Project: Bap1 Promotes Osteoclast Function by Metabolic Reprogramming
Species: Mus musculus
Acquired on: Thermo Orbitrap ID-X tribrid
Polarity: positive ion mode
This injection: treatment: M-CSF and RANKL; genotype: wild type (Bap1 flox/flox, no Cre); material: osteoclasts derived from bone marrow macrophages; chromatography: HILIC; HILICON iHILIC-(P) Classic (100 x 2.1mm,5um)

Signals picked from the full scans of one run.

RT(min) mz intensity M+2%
0.20 74.096 4.7e5 -
0.24 144.982 5.4e5 -
0.24 146.980 2.2e5 -
0.30 212.095 5.0e5 -
0.33 604.385 4.4e5 8
0.33 122.096 3.8e5 -
0.36 92.037 7.6e5 -
0.39 212.095 5.0e5 -
0.49 92.037 8.8e5 -
0.59 122.097 3.4e5 -
0.65 92.037 7.8e5 -
0.68 212.095 4.9e5 -
0.83 884.543 9.5e5 -
0.83 886.558 9.0e5 -
0.83 492.324 5.7e5 -
0.83 860.543 4.6e5 -
0.83 766.559 4.4e5 -
0.83 814.559 3.8e5 -
0.83 862.558 3.5e5 -
0.83 792.575 2.9e5 -
0.86 838.559 1.9e6 -
0.86 836.543 1.1e6 -
0.86 330.246 1.0e6 4
0.86 92.037 5.9e5 -
0.86 812.543 4.9e5 -
0.86 356.262 4.9e5 -
0.86 358.277 3.7e5 -
0.86 790.559 2.4e5 -
0.89 367.132 1.2e6 -
0.89 904.590 1.0e6 15
0.89 358.270 9.0e5 -
0.89 902.574 6.4e5 -
0.89 378.239 3.8e5 -
0.89 788.543 2.7e5 -
0.89 392.254 2.5e5 -
0.92 344.254 8.4e5 -
0.92 718.414 7.0e5 -
0.92 359.164 3.6e5 -
0.95 309.127 6.5e5 -
0.95 305.153 3.6e5 -
0.95 415.292 3.4e5 -
0.95 330.239 3.4e5 -
0.95 484.277 3.2e5 -
0.95 486.329 3.0e5 -
0.95 339.137 3.0e5 -
0.95 401.276 2.9e5 -
0.95 279.170 2.2e5 -
0.95 441.307 2.1e5 -
0.97 789.451 4.3e6 11
0.97 346.234 6.0e5 -
0.97 92.037 5.8e5 -
0.97 526.314 5.8e5 -
0.97 538.360 5.6e5 -
0.97 245.186 5.3e5 -
0.97 484.313 4.3e5 -
0.97 449.242 3.7e5 -
0.97 350.207 3.4e5 -
0.97 472.313 3.3e5 -
0.97 302.171 3.2e5 -
0.97 394.234 3.1e5 -
0.97 619.345 3.1e5 -
0.97 394.179 3.0e5 -
0.97 498.329 2.4e5 -
1.00 342.239 1.5e6 -
1.00 316.223 9.5e5 -
1.00 226.180 8.4e5 -
1.00 366.202 4.2e5 -
1.00 413.276 4.2e5 -
1.00 380.229 3.7e5 -
1.00 387.260 3.5e5 -
1.00 458.297 2.7e5 -
1.00 431.232 2.3e5 -
1.00 569.366 2.2e5 -
1.03 531.408 1.0e8 5
1.03 419.229 1.0e7 2
1.03 680.480 7.5e6 -
1.03 750.543 4.1e6 19
1.03 724.528 3.4e6 -
1.03 564.429 3.2e6 -
1.03 663.454 2.8e6 -
1.03 371.316 1.9e6 -
1.03 748.528 1.8e6 -
1.03 768.554 1.7e6 -
1.03 792.554 1.5e6 -
1.03 766.538 1.5e6 -
1.03 332.218 1.4e6 -
1.03 604.385 1.3e6 -
1.03 790.538 1.3e6 -
1.03 589.461 1.2e6 -
1.03 794.569 1.2e6 -
1.03 776.559 1.2e6 -
1.03 774.543 1.2e6 -
1.03 288.192 1.1e6 -
1.03 764.523 1.0e6 -
1.03 913.535 8.3e5 -
1.03 740.523 6.8e5 -
1.03 647.459 6.7e5 -
1.03 778.574 6.3e5 -
1.03 753.562 6.2e5 -
1.03 399.260 5.6e5 -
1.03 779.578 5.1e5 -
1.03 231.170 4.9e5 -
1.03 722.512 4.2e5 -
1.03 407.229 3.2e5 -
1.03 414.279 2.9e5 -
1.03 500.308 2.6e5 -
1.03 738.543 2.6e5 -
1.03 417.234 2.5e5 -
1.03 474.292 2.4e5 -
1.03 439.292 2.4e5 -
1.06 393.286 6.1e6 -
1.06 338.213 5.1e6 -
1.06 302.207 4.8e6 -
1.06 399.251 2.1e6 -
1.06 675.419 2.1e6 -
1.06 373.245 2.1e6 -
1.06 315.253 1.7e6 -
1.06 376.259 1.7e6 -
1.06 403.255 1.3e6 -
1.06 724.424 1.2e6 -
1.06 512.504 1.1e6 -
1.06 173.479 1.0e6 -
1.06 318.202 9.9e5 -
1.06 359.229 8.4e5 -
1.06 389.240 8.2e5 -
1.06 318.191 7.5e5 -
1.06 425.276 6.8e5 -
1.06 408.293 6.4e5 -
1.06 429.271 5.6e5 -
1.06 456.282 4.6e5 -
1.06 527.319 4.1e5 -
1.06 328.223 4.0e5 -
1.06 325.122 4.0e5 -
1.06 420.332 3.6e5 -
1.06 556.530 3.4e5 -
1.06 444.282 3.4e5 -
1.06 171.113 3.3e5 -
1.06 391.284 3.2e5 -
1.06 496.313 3.0e5 -
1.06 332.280 2.9e5 -
1.06 432.230 2.9e5 -
1.06 382.245 2.3e5 -
1.09 415.212 2.1e7 4
1.09 432.238 1.9e7 -
1.09 832.585 1.7e6 -
1.09 473.265 1.6e6 -
1.09 460.269 9.5e5 -
1.09 404.207 8.7e5 -
1.09 820.621 8.3e5 -
1.09 818.606 6.3e5 -
1.09 113.060 5.4e5 -
1.09 173.477 4.4e5 -
1.09 522.304 4.2e5 -
1.09 856.584 4.1e5 -
1.09 558.319 3.3e5 -
1.09 820.585 2.5e5 -
1.09 89.842 2.4e5 -
1.09 764.559 2.2e5 -
1.09 385.244 2.1e5 -
1.11 760.585 1.3e7 12
1.11 782.569 1.3e7 -
1.11 808.585 1.1e7 -
1.11 810.600 7.1e6 12
1.11 758.569 6.1e6 -
1.11 786.601 5.2e6 12
1.11 794.606 4.3e6 17
1.11 806.569 4.2e6 -
1.11 834.600 2.8e6 -
1.11 836.615 2.4e6 23
1.11 768.590 2.4e6 -
1.11 530.288 2.1e6 -
1.11 780.554 1.8e6 -
1.11 746.570 1.6e6 11
1.11 766.575 1.6e6 -
1.11 730.538 1.3e6 -
1.11 792.590 1.1e6 -
1.11 387.180 1.1e6 -
1.11 756.554 9.1e5 -
1.11 746.606 8.1e5 -
1.11 556.304 7.5e5 -
1.11 472.277 6.1e5 -
1.11 754.538 5.5e5 -
1.11 796.585 5.5e5 -
1.11 554.288 5.5e5 -
1.11 854.569 4.9e5 -
1.11 830.569 4.9e5 -
1.11 822.600 4.4e5 -
1.11 718.575 4.0e5 -
1.11 744.590 3.5e5 -
1.11 520.277 3.4e5 -
1.11 86.952 3.1e5 -
1.11 804.554 3.0e5 -
1.11 84.509 3.0e5 -
1.11 486.292 2.8e5 -
1.11 778.538 2.7e5 -
1.11 858.599 2.7e5 -
1.11 862.631 2.5e5 -
1.11 740.559 2.3e5 -
1.11 770.566 2.2e5 -
1.14 732.554 8.0e6 24
